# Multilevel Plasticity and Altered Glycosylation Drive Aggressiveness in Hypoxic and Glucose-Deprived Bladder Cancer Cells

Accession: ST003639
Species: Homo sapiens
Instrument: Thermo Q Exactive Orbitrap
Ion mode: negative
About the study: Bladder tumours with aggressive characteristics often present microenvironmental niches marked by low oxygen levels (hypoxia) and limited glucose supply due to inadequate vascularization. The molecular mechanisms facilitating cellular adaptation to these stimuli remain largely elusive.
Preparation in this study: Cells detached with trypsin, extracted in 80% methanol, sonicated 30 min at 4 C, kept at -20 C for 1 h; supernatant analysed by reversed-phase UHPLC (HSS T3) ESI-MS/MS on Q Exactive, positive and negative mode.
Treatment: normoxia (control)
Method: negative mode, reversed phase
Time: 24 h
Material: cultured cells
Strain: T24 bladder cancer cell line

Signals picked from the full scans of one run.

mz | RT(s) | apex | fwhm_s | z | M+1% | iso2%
323.2216 | 924 | 1.2e5 | 24 | - | - | -
351.2529 | 924 | 1.0e5 | 28 | - | - | -
168.0022 | 924 | 9.4e4 | 15 | - | - | -
749.5358 | 924 | 8.0e4 | 207 | - | - | -
745.5072 | 924 | 6.6e4 | 50 | 1 | 75 | -
459.3289 | 924 | 5.6e4 | 60 | - | - | -
265.0122 | 924 | 5.5e4 | 17 | - | - | -
370.9964 | 924 | 4.9e4 | 35 | - | - | -
833.5232 | 924 | 4.6e4 | 15 | - | - | -
619.2918 | 924 | 4.4e4 | 19 | - | - | -
110.0351 | 924 | 4.2e4 | 31 | - | - | -
153.0048 | 924 | 3.9e4 | 15 | - | - | -
154.9650 | 924 | 3.7e4 | 7 | - | - | -
116.9202 | 925 | 4.7e5 | 228 | 1 | 10 | -
146.9597 | 925 | 1.7e5 | 12 | - | - | -
146.9715 | 925 | 1.2e5 | 27 | - | - | -
773.5376 | 925 | 1.0e5 | 60 | 1 | 75 | -
169.8772 | 925 | 5.6e4 | 90 | - | - | -
911.5691 | 925 | 5.3e4 | 157 | - | - | -
215.0096 | 925 | 5.2e4 | 159 | - | - | -
146.9741 | 925 | 5.2e4 | 29 | - | - | -
124.9961 | 925 | 5.1e4 | 11 | - | - | -
221.0792 | 925 | 4.4e4 | 23 | - | - | -
381.3753 | 925 | 4.4e4 | 24 | - | - | -
189.0527 | 925 | 4.3e4 | 25 | - | - | -
299.1984 | 925 | 4.3e4 | 15 | - | - | -
163.0257 | 925 | 3.8e4 | 42 | - | - | -
194.9058 | 927 | 1.2e5 | 16 | - | - | -
192.8835 | 927 | 3.9e4 | 12 | - | - | -
161.0463 | 927 | 3.9e4 | 15 | - | - | -
407.2584 | 928 | 6.0e4 | 23 | - | - | -
175.0251 | 928 | 5.1e4 | 159 | - | - | -
114.0012 | 928 | 4.2e4 | 38 | - | - | -
148.0255 | 928 | 4.1e4 | 11 | - | - | -
102.9559 | 930 | 6.0e5 | 6 | - | - | -
126.9043 | 930 | 5.6e5 | 4 | - | - | -
128.9588 | 930 | 4.4e5 | 7 | - | - | -
97.0109 | 930 | 4.0e5 | 9 | - | - | -
236.0444 | 930 | 3.7e5 | 6 | - | - | -
134.0466 | 930 | 2.0e5 | 7 | - | - | -
591.8416 | 932 | 6.5e5 | 3 | - | - | -
203.9060 | 932 | 6.4e5 | 3 | - | - | -
439.8884 | 932 | 5.9e5 | 5 | - | - | -
188.9716 | 932 | 5.6e5 | 6 | - | - | -
278.8211 | 932 | 5.1e5 | 5 | - | - | -
130.9652 | 932 | 4.8e5 | 6 | - | - | -
138.0190 | 932 | 4.7e5 | 27 | - | - | -
157.1229 | 932 | 4.6e5 | 11 | - | - | -
161.9479 | 932 | 4.6e5 | 5 | - | - | -
255.2337 | 932 | 4.3e5 | 186 | - | - | -
180.9234 | 932 | 4.2e5 | 6 | - | - | -
175.9513 | 932 | 4.1e5 | 6 | - | - | -
91.9382 | 932 | 4.1e5 | 5 | - | - | -
222.8994 | 932 | 3.9e5 | 6 | - | - | -
116.9854 | 932 | 3.2e5 | 5 | - | - | -
722.7976 | 932 | 3.1e5 | 6 | - | - | -
246.8055 | 932 | 2.8e5 | 4 | - | - | -
244.8073 | 932 | 2.5e5 | 4 | - | - | -
182.9458 | 932 | 2.2e5 | 5 | - | - | -
152.0349 | 932 | 2.0e5 | 14 | - | - | -
223.7987 | 932 | 1.8e5 | 107 | - | - | -
221.8009 | 932 | 1.8e5 | 14 | - | - | -
358.9739 | 932 | 1.7e5 | 13 | - | - | -
101.0598 | 932 | 1.7e5 | 5 | - | - | -
227.2022 | 932 | 1.2e5 | 17 | - | - | -
653.8122 | 933 | 6.0e5 | 5 | - | - | -
206.9507 | 933 | 5.8e5 | 6 | - | - | -
532.8122 | 933 | 5.3e5 | 4 | - | - | -
470.8411 | 933 | 4.7e5 | 7 | - | - | -
179.9026 | 933 | 4.5e5 | 16 | - | - | -
208.9482 | 933 | 4.2e5 | 6 | - | - | -
263.8777 | 933 | 3.5e5 | 6 | - | - | -
206.9219 | 933 | 3.5e5 | 6 | - | - | -
464.8239 | 933 | 3.5e5 | 5 | - | - | -
187.8395 | 933 | 3.4e5 | 5 | - | - | -
601.7971 | 933 | 3.4e5 | 5 | - | - | -
324.8811 | 933 | 3.3e5 | 7 | - | - | -
648.7920 | 933 | 3.3e5 | 4 | - | - | -
232.9248 | 933 | 3.1e5 | 21 | - | - | -
505.8146 | 933 | 3.0e5 | 6 | 1 | 45 | -
539.8266 | 933 | 3.0e5 | 5 | - | - | -
669.7851 | 933 | 2.8e5 | 5 | - | - | -
115.0756 | 933 | 2.6e5 | 10 | - | - | -
496.8560 | 933 | 2.2e5 | 5 | - | - | -
194.9243 | 933 | 2.1e5 | 5 | - | - | -
403.8505 | 933 | 1.9e5 | 6 | - | - | -
620.7967 | 933 | 1.9e5 | 5 | - | - | -
422.8857 | 933 | 1.9e5 | 5 | - | - | -
129.0913 | 933 | 1.8e5 | 13 | - | - | -
182.9213 | 933 | 1.8e5 | 7 | - | - | -
274.9196 | 933 | 1.5e5 | 7 | - | - | -
241.2180 | 933 | 1.2e5 | 20 | - | - | -
217.0986 | 933 | 1.0e5 | 10 | - | - | -
225.7963 | 933 | 1.0e5 | 76 | - | - | -
166.0506 | 933 | 1.0e5 | 7 | - | - | -
534.8060 | 934 | 6.2e5 | 9 | - | - | -
292.8924 | 934 | 6.1e5 | 6 | - | - | -
102.9012 | 934 | 5.5e5 | 6 | - | - | -
156.9293 | 934 | 5.4e5 | 6 | - | - | -
100.9028 | 934 | 5.2e5 | 7 | - | - | -
428.8677 | 934 | 5.1e5 | 6 | - | - | -
200.9197 | 934 | 4.6e5 | 5 | - | - | -
375.8556 | 934 | 4.5e5 | 9 | - | - | -
142.8961 | 934 | 4.4e5 | 7 | - | - | -
219.1757 | 934 | 4.1e5 | 9 | - | - | -
191.9286 | 934 | 3.5e5 | 12 | - | - | -
344.9023 | 934 | 3.0e5 | 7 | - | - | -
276.8978 | 934 | 2.9e5 | 7 | - | - | -
264.8740 | 934 | 2.9e5 | 9 | - | - | -
256.9214 | 934 | 2.4e5 | 7 | - | - | -
310.8652 | 934 | 2.3e5 | 9 | - | - | -
174.9661 | 934 | 2.2e5 | 6 | - | - | -
670.7825 | 934 | 2.2e5 | 6 | - | - | -
100.9525 | 934 | 2.1e5 | 10 | - | - | -
306.8305 | 934 | 2.0e5 | 7 | - | - | -
608.8117 | 934 | 1.7e5 | 5 | - | - | -
324.9091 | 934 | 1.7e5 | 9 | - | - | -
204.9443 | 934 | 1.4e5 | 5 | - | - | -
412.8907 | 934 | 1.3e5 | 5 | - | - | -
80.9738 | 934 | 1.0e5 | 11 | - | - | -
110.9835 | 935 | 4.1e5 | 5 | - | - | -
460.8055 | 935 | 3.9e5 | 9 | - | - | -
204.9568 | 935 | 3.6e5 | 5 | - | - | -
540.8234 | 935 | 3.5e5 | 7 | - | - | -
376.8526 | 935 | 2.5e5 | 13 | - | - | -
476.7776 | 935 | 2.2e5 | 6 | - | - | -
137.0350 | 935 | 2.1e5 | 18 | - | - | -
460.8395 | 935 | 2.1e5 | 6 | - | - | -
444.8406 | 935 | 2.0e5 | 5 | - | - | -
574.7996 | 935 | 1.6e5 | 7 | - | - | -
438.8238 | 935 | 1.4e5 | 14 | - | - | -
203.9369 | 937 | 6.2e5 | 18 | - | - | -
262.8593 | 937 | 5.5e5 | 24 | - | - | -
250.8591 | 937 | 5.5e5 | 44 | - | - | -
222.8637 | 937 | 2.2e5 | 13 | - | - | -
438.8575 | 937 | 2.1e5 | 11 | - | - | -
120.0039 | 937 | 1.6e5 | 6 | - | - | -
159.9464 | 937 | 1.5e5 | 6 | - | - | -
464.7777 | 937 | 1.2e5 | 6 | - | - | -
346.8418 | 937 | 1.1e5 | 8 | - | - | -
176.8577 | 937 | 1.1e5 | 6 | - | - | -
136.9830 | 938 | 6.3e5 | 7 | - | - | -
466.8181 | 938 | 6.2e5 | 18 | - | - | -
202.9611 | 938 | 6.1e5 | 9 | - | - | -
178.9907 | 938 | 5.0e5 | 4 | - | - | -
254.9424 | 938 | 4.1e5 | 9 | - | - | -
184.9504 | 938 | 3.7e5 | 9 | - | - | -
154.9821 | 938 | 3.4e5 | 8 | - | - | -
263.9168 | 938 | 3.2e5 | 6 | - | - | -
150.9875 | 938 | 2.9e5 | 24 | - | - | -
547.3245 | 938 | 2.5e5 | 5 | - | - | -
340.8370 | 938 | 2.3e5 | 23 | - | - | -
376.8866 | 938 | 1.9e5 | 9 | - | - | -
316.8709 | 938 | 1.8e5 | 6 | - | - | -
322.8932 | 938 | 1.6e5 | 8 | - | - | -
271.9251 | 938 | 1.2e5 | 6 | - | - | -
162.9826 | 939 | 4.5e5 | 15 | - | - | -
519.3291 | 939 | 4.5e5 | 8 | - | - | -
138.8596 | 939 | 4.1e5 | 10 | - | - | -
252.9041 | 939 | 3.9e5 | 11 | - | - | -
386.8823 | 939 | 3.6e5 | 14 | - | - | -
184.9628 | 939 | 3.5e5 | 17 | - | - | -
358.8889 | 939 | 3.0e5 | 9 | - | - | -
137.9171 | 939 | 2.8e5 | 10 | - | - | -
306.9384 | 939 | 2.8e5 | 19 | - | - | -
308.9419 | 939 | 2.7e5 | 9 | - | - | -
380.9139 | 939 | 2.4e5 | 9 | - | - | -
346.9386 | 939 | 2.4e5 | 6 | - | - | -
226.9815 | 939 | 1.9e5 | 18 | - | - | -
317.8996 | 939 | 1.9e5 | 8 | - | - | -
291.9119 | 939 | 1.7e5 | 11 | - | - | -
374.9335 | 939 | 1.6e5 | 8 | - | - | -
342.9167 | 939 | 1.5e5 | 9 | - | - | -
139.9151 | 939 | 1.5e5 | 7 | - | - | -
355.8965 | 939 | 1.3e5 | 10 | - | - | -
321.8733 | 939 | 1.2e5 | 22 | - | - | -
296.8407 | 939 | 1.2e5 | 17 | - | - | -
454.8703 | 939 | 1.2e5 | 6 | - | - | -
258.9529 | 939 | 1.1e5 | 11 | - | - | -
320.9344 | 940 | 5.8e5 | 11 | - | - | -
340.9214 | 940 | 5.6e5 | 13 | - | - | -
328.8986 | 940 | 5.6e5 | 14 | - | - | -
229.9595 | 940 | 5.4e5 | 17 | - | - | -
190.9752 | 940 | 4.7e5 | 9 | - | - | -
218.9707 | 940 | 4.4e5 | 15 | - | - | -
278.9505 | 940 | 4.3e5 | 9 | - | - | -
212.9582 | 940 | 4.2e5 | 21 | - | - | -
267.9222 | 940 | 4.2e5 | 14 | - | - | -
297.8391 | 940 | 3.1e5 | 22 | - | - | -
270.9425 | 940 | 3.0e5 | 9 | - | - | -
232.7646 | 940 | 2.7e5 | 8 | - | - | -
224.9513 | 940 | 2.7e5 | 14 | - | - | -
234.7619 | 940 | 2.7e5 | 5 | - | - | -
290.9015 | 940 | 2.5e5 | 8 | - | - | -
448.8549 | 940 | 2.5e5 | 11 | - | - | -
420.8600 | 940 | 2.3e5 | 9 | - | - | -
249.9115 | 940 | 2.2e5 | 15 | - | - | -
366.9124 | 940 | 2.1e5 | 8 | - | - | -
298.9374 | 940 | 2.0e5 | 9 | - | - | -
218.9826 | 940 | 1.8e5 | 14 | - | - | -
230.7669 | 940 | 1.8e5 | 6 | - | - | -
180.8616 | 940 | 1.6e5 | 14 | - | - | -
312.9264 | 940 | 1.6e5 | 8 | - | - | -
266.8862 | 940 | 1.5e5 | 19 | - | - | -
154.9595 | 940 | 1.4e5 | 11 | - | - | -
359.8992 | 940 | 1.4e5 | 10 | - | - | -
336.8940 | 940 | 1.4e5 | 15 | - | - | -
92.9190 | 940 | 1.2e5 | 32 | - | - | -
138.8684 | 940 | 1.2e5 | 13 | - | - | -
406.8218 | 940 | 1.1e5 | 14 | - | - | -
276.8878 | 940 | 1.1e5 | 8 | - | - | -
248.8880 | 940 | 1.0e5 | 9 | - | - | -
378.8465 | 940 | 9.7e4 | 6 | - | - | -
302.9231 | 940 | 9.5e4 | 9 | - | - | -
157.0115 | 940 | 9.5e4 | 6 | - | - | -
352.9064 | 940 | 9.3e4 | 9 | - | - | -
260.8639 | 940 | 8.6e4 | 8 | - | - | -
118.0082 | 942 | 5.5e5 | 10 | - | - | -
338.9176 | 942 | 5.5e5 | 10 | - | - | -
185.9495 | 942 | 4.3e5 | 14 | - | - | -
326.8311 | 942 | 2.7e5 | 21 | - | - | -
146.0034 | 942 | 2.7e5 | 11 | - | - | -
310.9226 | 942 | 2.7e5 | 9 | - | - | -
310.8390 | 942 | 2.1e5 | 19 | - | - | -
220.9886 | 942 | 1.9e5 | 14 | - | - | -
232.9155 | 942 | 1.9e5 | 6 | - | - | -
406.8705 | 942 | 1.7e5 | 8 | - | - | -
367.8473 | 942 | 1.7e5 | 15 | - | - | -
348.9295 | 942 | 1.6e5 | 13 | - | - | -
350.8681 | 942 | 1.6e5 | 10 | - | - | -
200.9337 | 942 | 1.5e5 | 10 | - | - | -
226.9461 | 942 | 1.5e5 | 15 | - | - | -
384.8885 | 942 | 1.2e5 | 9 | - | - | -
346.8909 | 942 | 1.2e5 | 11 | - | - | -
174.8651 | 942 | 1.1e5 | 13 | - | - | -
294.8809 | 942 | 1.0e5 | 15 | - | - | -
379.8696 | 942 | 9.8e4 | 17 | - | - | -
196.9211 | 942 | 9.7e4 | 15 | - | - | -
324.9435 | 942 | 8.8e4 | 9 | - | - | -
150.9887 | 943 | 4.6e5 | 18 | - | - | -
170.8331 | 943 | 4.2e5 | 11 | - | - | -
236.9690 | 943 | 3.6e5 | 17 | - | - | -
176.9984 | 943 | 3.2e5 | 13 | - | - | -
352.8717 | 943 | 2.9e5 | 14 | - | - | -
368.8447 | 943 | 2.9e5 | 15 | - | - | -
168.8360 | 943 | 2.6e5 | 11 | - | - | -
316.8023 | 943 | 2.5e5 | 14 | - | - | -
230.9647 | 943 | 2.3e5 | 15 | - | - | -
192.9936 | 943 | 2.2e5 | 17 | - | - | -
268.9538 | 943 | 1.9e5 | 10 | - | - | -
178.9928 | 943 | 1.8e5 | 15 | - | - | -
175.9205 | 943 | 1.7e5 | 10 | - | - | -
201.9941 | 943 | 1.7e5 | 5 | - | - | -
188.9492 | 943 | 1.7e5 | 15 | - | - | -
242.8765 | 943 | 1.7e5 | 19 | - | - | -
242.9177 | 943 | 1.6e5 | 13 | - | - | -
229.0051 | 943 | 1.5e5 | 6 | - | - | -
176.9789 | 943 | 1.4e5 | 22 | - | - | -
396.8735 | 943 | 1.4e5 | 10 | - | - | -
318.7995 | 943 | 1.4e5 | 11 | - | - | -
312.8554 | 943 | 1.4e5 | 17 | - | - | -
524.7767 | 943 | 1.2e5 | 5 | - | - | -
396.8864 | 943 | 1.2e5 | 5 | - | - | -
300.9034 | 943 | 1.2e5 | 8 | - | - | -
264.9641 | 943 | 1.1e5 | 8 | - | - | -
290.8625 | 943 | 1.0e5 | 13 | - | - | -
272.8838 | 943 | 9.4e4 | 14 | - | - | -
240.8796 | 944 | 6.1e5 | 17 | - | - | -
356.8938 | 944 | 6.1e5 | 14 | - | - | -
245.9843 | 944 | 5.8e5 | 11 | - | - | -
267.9722 | 944 | 5.6e5 | 11 | - | - | -
225.0020 | 944 | 5.1e5 | 28 | - | - | -
310.8583 | 944 | 3.9e5 | 18 | - | - | -
196.9439 | 944 | 3.8e5 | 17 | - | - | -
161.8842 | 944 | 3.4e5 | 22 | - | - | -
195.8552 | 944 | 3.1e5 | 14 | - | - | -
248.9132 | 944 | 2.6e5 | 18 | - | - | -
270.9301 | 944 | 2.4e5 | 17 | - | - | -
242.9350 | 944 | 2.4e5 | 13 | - | - | -
206.9177 | 944 | 2.2e5 | 15 | - | - | -
206.9834 | 944 | 2.0e5 | 15 | - | - | -
257.0005 | 944 | 2.0e5 | 8 | - | - | -
148.9839 | 944 | 1.6e5 | 27 | - | - | -
207.9657 | 944 | 1.6e5 | 13 | - | - | -
259.9345 | 944 | 1.6e5 | 10 | - | - | -
368.9162 | 944 | 1.5e5 | 14 | - | - | -
240.9240 | 944 | 1.5e5 | 18 | - | - | -
395.8426 | 944 | 1.5e5 | 11 | - | - | -
165.8918 | 944 | 1.5e5 | 6 | - | - | -
173.9983 | 944 | 1.5e5 | 6 | - | - | -
257.9549 | 944 | 1.2e5 | 15 | - | - | -
227.9526 | 944 | 1.2e5 | 10 | - | - | -
508.8333 | 944 | 1.1e5 | 9 | - | - | -
122.0321 | 944 | 9.9e4 | 9 | - | - | -
280.9414 | 945 | 6.5e5 | 18 | - | - | -
197.8524 | 945 | 3.5e5 | 14 | - | - | -
396.8394 | 945 | 3.5e5 | 17 | - | - | -
140.9535 | 945 | 3.4e5 | 18 | - | - | -
192.9106 | 945 | 2.3e5 | 11 | - | - | -
202.9397 | 945 | 2.2e5 | 12 | - | - | -
269.9369 | 945 | 2.1e5 | 14 | - | - | -
284.9188 | 945 | 1.9e5 | 21 | - | - | -
370.8392 | 945 | 1.7e5 | 18 | - | - | -
199.8500 | 945 | 1.6e5 | 15 | - | - | -
234.9795 | 945 | 1.5e5 | 10 | - | - | -
238.9162 | 945 | 1.5e5 | 26 | - | - | -
288.9282 | 945 | 1.4e5 | 14 | - | - | -
405.8651 | 945 | 1.4e5 | 15 | - | - | -
278.9435 | 945 | 1.4e5 | 15 | - | - | -
255.9482 | 945 | 1.3e5 | 13 | - | - | -
397.8572 | 945 | 1.2e5 | 6 | - | - | -
141.9591 | 945 | 1.1e5 | 14 | - | - | -
305.9273 | 945 | 1.1e5 | 16 | - | - | -
198.8897 | 945 | 1.0e5 | 8 | - | - | -
137.0238 | 945 | 9.2e4 | 16 | - | - | -
300.8912 | 947 | 6.1e5 | 17 | - | - | -
267.8996 | 947 | 4.9e5 | 22 | - | - | -
178.9152 | 947 | 4.3e5 | 14 | - | - | -
179.0016 | 947 | 3.8e5 | 27 | - | - | -
170.9459 | 947 | 3.2e5 | 15 | - | - | -
139.9775 | 947 | 2.0e5 | 30 | - | - | -
330.8943 | 947 | 1.3e5 | 14 | - | - | -
312.9134 | 947 | 1.2e5 | 10 | - | - | -
266.9530 | 947 | 1.2e5 | 10 | - | - | -
196.9718 | 947 | 1.1e5 | 19 | - | - | -
295.9168 | 947 | 1.0e5 | 8 | - | - | -
281.0108 | 947 | 9.6e4 | 8 | - | - | -
408.7902 | 947 | 9.5e4 | 13 | - | - | -
142.9506 | 947 | 9.3e4 | 8 | - | - | -
318.8702 | 947 | 8.6e4 | 11 | - | - | -
386.8430 | 948 | 2.8e5 | 20 | - | - | -
191.9554 | 948 | 1.3e5 | 9 | - | - | -
521.7754 | 948 | 1.2e5 | 27 | - | - | -
299.8945 | 948 | 1.0e5 | 15 | - | - | -
188.8616 | 948 | 9.8e4 | 6 | - | - | -
181.9171 | 948 | 9.6e4 | 10 | - | - | -
179.0429 | 949 | 3.8e5 | 22 | - | - | -
246.9660 | 949 | 2.6e5 | 15 | - | - | -
268.9196 | 949 | 2.5e5 | 15 | - | - | -
151.0330 | 949 | 1.5e5 | 21 | - | - | -
219.9302 | 949 | 1.5e5 | 16 | - | - | -
327.8488 | 949 | 1.2e5 | 10 | - | - | -
268.8749 | 949 | 1.1e5 | 9 | - | - | -
317.8234 | 949 | 1.1e5 | 18 | - | - | -
335.9001 | 951 | 2.2e5 | 22 | - | - | -
363.8941 | 951 | 1.9e5 | 26 | - | - | -
435.8232 | 951 | 1.5e5 | 22 | - | - | -
357.8083 | 951 | 1.3e5 | 43 | - | - | -
236.9139 | 951 | 1.1e5 | 22 | - | - | -
379.8220 | 951 | 8.7e4 | 9 | - | - | -
223.9633 | 952 | 2.8e5 | 17 | - | - | -
369.8746 | 952 | 2.5e5 | 29 | - | - | -
397.8697 | 952 | 2.0e5 | 45 | - | - | -
395.8654 | 952 | 1.0e5 | 14 | - | - | -
452.7906 | 952 | 9.6e4 | 50 | - | - | -
309.8802 | 952 | 9.5e4 | 8 | - | - | -
165.9147 | 952 | 9.2e4 | 8 | - | - | -
183.9254 | 952 | 9.1e4 | 26 | - | - | -
276.9080 | 952 | 8.7e4 | 80 | - | - | -
275.9185 | 952 | 8.0e4 | 14 | - | - | -
367.8367 | 953 | 6.2e5 | 23 | - | - | -
205.9159 | 953 | 2.5e5 | 38 | - | - | -
257.8826 | 953 | 1.8e5 | 45 | - | - | -
265.9161 | 953 | 1.5e5 | 26 | - | - | -
197.9639 | 953 | 1.4e5 | 30 | - | - | -
281.8851 | 953 | 1.1e5 | 17 | - | - | -
347.8496 | 953 | 1.0e5 | 14 | - | - | -
327.8905 | 953 | 9.9e4 | 13 | - | - | -
289.8548 | 953 | 9.6e4 | 21 | - | - | -
150.9205 | 953 | 8.2e4 | 87 | - | - | -
169.9686 | 954 | 2.1e5 | 37 | - | - | -
284.9017 | 954 | 2.1e5 | 53 | - | - | -
247.9244 | 954 | 1.7e5 | 26 | - | - | -
269.9074 | 954 | 1.6e5 | 38 | - | - | -
392.8479 | 954 | 1.6e5 | 48 | - | - | -
221.9051 | 954 | 1.3e5 | 18 | - | - | -
246.9428 | 954 | 1.3e5 | 17 | - | - | -
346.8423 | 954 | 1.2e5 | 14 | - | - | -
384.8267 | 954 | 1.1e5 | 39 | - | - | -
263.8666 | 954 | 9.1e4 | 14 | - | - | -
316.8719 | 954 | 9.1e4 | 27 | - | - | -
176.8579 | 954 | 8.9e4 | 14 | - | - | -
207.9398 | 954 | 8.8e4 | 31 | - | - | -
151.9409 | 954 | 7.7e4 | 16 | - | - | -
365.8409 | 954 | 7.6e4 | 14 | - | - | -
299.8834 | 956 | 4.7e5 | 38 | - | - | -
145.9303 | 956 | 2.9e5 | 41 | - | - | -
339.8416 | 956 | 2.8e5 | 25 | - | - | -
484.7634 | 956 | 1.6e5 | 40 | - | - | -
307.8913 | 956 | 1.5e5 | 22 | - | - | -
469.7993 | 956 | 1.2e5 | 31 | - | - | -
244.9142 | 956 | 1.2e5 | 52 | - | - | -
285.8780 | 956 | 1.1e5 | 55 | - | - | -
424.8192 | 956 | 1.1e5 | 59 | - | - | -
181.8973 | 956 | 9.0e4 | 66 | - | - | -
456.7708 | 956 | 8.8e4 | 16 | - | - | -
396.7904 | 957 | 3.5e5 | 41 | - | - | -
384.8392 | 957 | 1.6e5 | 31 | - | - | -
158.9346 | 957 | 1.3e5 | 49 | - | - | -
322.8644 | 957 | 1.2e5 | 24 | - | - | -
